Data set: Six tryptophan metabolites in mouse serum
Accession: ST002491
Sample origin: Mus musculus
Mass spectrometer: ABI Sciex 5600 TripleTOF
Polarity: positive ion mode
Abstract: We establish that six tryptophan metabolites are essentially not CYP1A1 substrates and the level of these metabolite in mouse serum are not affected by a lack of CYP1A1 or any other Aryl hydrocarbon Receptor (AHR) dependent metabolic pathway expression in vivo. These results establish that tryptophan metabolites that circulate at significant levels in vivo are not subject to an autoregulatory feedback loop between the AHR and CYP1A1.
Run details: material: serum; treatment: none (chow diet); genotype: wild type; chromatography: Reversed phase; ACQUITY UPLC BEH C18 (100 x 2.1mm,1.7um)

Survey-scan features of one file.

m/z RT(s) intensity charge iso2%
618.709 430 2.3e2 3 -
595.346 430 1.5e2 - -
249.110 430 1.1e2 - -
193.082 430 1.1e2 - -
60.044 430 1.0e2 - -
451.283 430 8.7e1 - -
465.265 433 1.2e3 - -
443.285 433 1.9e2 - -
766.465 433 1.8e2 - -
229.142 433 1.6e2 - -
572.858 433 1.6e2 - -
525.662 433 1.1e2 - -
269.135 435 5.6e2 - -
942.047 435 3.1e2 - -
713.908 435 2.7e2 - -
738.457 435 1.9e2 - -
488.306 435 1.9e2 - -
613.374 435 1.6e2 - -
391.228 440 1.2e3 1 -
809.470 440 6.2e2 2 -
705.409 440 5.6e2 2 -
997.080 440 3.7e2 2 -
991.075 440 3.4e2 - -
656.067 440 3.3e2 - -
572.359 440 3.2e2 - -
627.897 440 2.6e2 - -
693.423 440 2.1e2 - -
865.001 443 1.0e3 2 -
650.378 443 8.7e2 - -
976.069 443 6.6e2 2 -
880.007 443 6.6e2 2 -
608.247 443 6.0e2 - -
760.942 443 5.6e2 - -
140.068 443 5.3e2 - -
649.875 443 5.3e2 - -
693.090 443 5.1e2 - -
935.540 443 4.8e2 2 -
887.013 443 4.7e2 - -
943.043 443 4.4e2 - -
824.474 443 4.2e2 - -
53.014 443 4.1e2 - -
992.081 443 3.8e2 - -
297.130 443 2.7e2 - -
369.248 443 1.9e2 - -
761.445 446 1.1e3 2 -
816.977 446 9.0e2 - -
920.537 446 7.8e2 1 -
991.576 446 7.0e2 - -
768.941 446 5.4e2 - -
683.422 446 5.1e2 2 -
673.414 446 5.0e2 - -
660.397 446 4.7e2 - -
984.071 446 4.6e2 - -
863.167 446 4.1e2 - -
893.518 446 4.0e2 - -
321.133 446 3.8e2 - -
739.461 446 3.6e2 - -
599.374 446 3.4e2 - -
826.475 446 3.2e2 - -
237.108 446 2.6e2 - -
928.552 448 7.5e2 - -
253.104 448 7.0e2 - -
935.554 448 4.7e2 2 -
999.585 448 3.9e2 - -
766.796 448 3.1e2 3 -
628.391 448 2.6e2 - -
271.089 451 9.3e2 - -
804.490 451 6.2e2 - -
217.132 451 4.0e2 - -
771.468 451 3.2e2 - -
840.854 451 2.9e2 - -
816.479 453 9.6e2 1 -
872.003 453 3.8e2 - -
785.159 453 3.6e2 - -
984.571 453 3.5e2 - -
815.487 453 2.6e2 - -
236.167 453 1.9e2 - -
208.943 453 1.9e2 - -
197.116 456 1.2e3 - -
287.057 456 6.4e2 - -
816.988 456 4.0e2 2 -
911.532 456 2.0e2 - -
784.821 459 6.8e2 - -
977.581 459 4.9e2 - -
872.022 459 4.1e2 - -
835.509 459 3.7e2 - -
769.973 459 3.5e2 - -
162.076 459 3.4e2 - -
766.473 459 3.4e2 - -
879.009 459 3.2e2 - -
124.964 459 3.0e2 - -
604.377 459 2.5e2 3 -
872.519 461 8.8e2 - -
983.082 461 7.0e2 2 -
821.505 461 5.0e2 - -
922.881 461 3.8e2 - -
968.576 461 3.7e2 - -
958.567 461 3.6e2 - -
933.567 461 3.5e2 - -
755.467 461 3.4e2 - -
742.207 461 3.4e2 - -
122.963 461 3.2e2 - -
811.812 461 3.1e2 - -
752.136 461 3.0e2 - -
998.594 461 2.8e2 - -
641.063 461 2.7e2 3 -
678.088 461 2.5e2 3 -
884.542 461 2.5e2 - -
96.960 461 2.4e2 - -
413.271 461 2.3e2 - -
826.180 461 2.1e2 - -
139.112 464 8.2e2 - -
927.542 464 6.6e2 2 -
700.413 464 3.5e2 - -
853.266 464 3.3e2 - -
954.560 464 3.0e2 3 -
774.454 464 2.2e2 - -
918.198 466 3.9e2 - -
825.249 466 2.6e2 2 -
821.250 466 2.2e2 - -
964.338 469 2.6e2 - -
984.087 469 2.4e2 - -
974.602 471 5.2e2 - -
914.542 471 2.7e2 - -
936.316 471 2.7e2 - -
826.848 471 2.7e2 - -
893.540 471 2.6e2 - -
758.717 471 2.5e2 2 -
158.961 474 9.0e2 - -
936.569 474 5.7e2 1 -
863.534 474 5.4e2 - -
849.273 474 5.2e2 - -
992.602 474 5.1e2 - -
885.185 474 4.8e2 - -
361.217 474 4.6e2 - -
881.036 474 4.6e2 - -
789.491 474 4.5e2 3 -
996.588 474 4.4e2 - -
905.552 474 4.2e2 - -
959.568 474 4.1e2 2 -
848.496 474 4.1e2 - -
826.509 474 4.1e2 - -
783.236 474 3.8e2 - -
908.805 474 3.6e2 2 -
752.465 474 3.5e2 - -
811.000 474 3.5e2 - -
885.520 474 3.4e2 3 -
992.356 474 3.4e2 - -
982.579 474 3.4e2 - -
783.485 474 3.4e2 - -
849.024 474 3.2e2 2 -
962.318 474 3.1e2 - -
973.589 474 3.0e2 - -
758.466 474 2.9e2 - -
965.234 474 2.8e2 3 -
899.537 474 2.7e2 2 -
861.518 474 2.7e2 - -
842.266 474 2.7e2 - -
834.494 474 2.6e2 - -
877.291 474 2.5e2 - -
880.777 474 2.5e2 2 -
912.050 474 2.4e2 - -
891.529 474 2.4e2 - -
730.955 474 2.4e2 2 -
703.185 474 2.1e2 - -
796.477 474 1.9e2 - -
89.939 474 1.7e2 - -
864.513 474 1.7e2 - -
479.281 477 9.0e2 - -
988.602 477 5.4e2 - -
810.749 477 5.3e2 2 -
838.512 477 4.4e2 - -
908.549 477 3.9e2 - -
904.554 477 3.7e2 - -
844.511 477 3.3e2 - -
838.773 477 3.2e2 - -
989.588 477 3.2e2 1 -
964.080 477 3.2e2 2 -
883.532 477 3.1e2 - -
866.528 477 3.0e2 - -
959.899 477 2.9e2 - -
979.581 477 2.9e2 - -
968.591 477 2.8e2 - -
814.255 477 2.6e2 - -
857.523 477 2.5e2 - -
797.481 477 2.2e2 - -
916.551 477 1.7e2 - -
190.933 477 1.7e2 - -
922.560 479 4.1e2 - -
731.202 479 2.1e2 - -
993.604 482 3.0e2 - -
786.737 482 2.5e2 - -
894.549 482 2.5e2 - -
927.171 482 2.4e2 - -
905.150 482 2.3e2 - -
786.486 482 2.3e2 - -
897.550 482 2.3e2 - -
758.969 482 1.9e2 - -
971.799 484 3.9e2 - -
993.805 484 2.6e2 - -
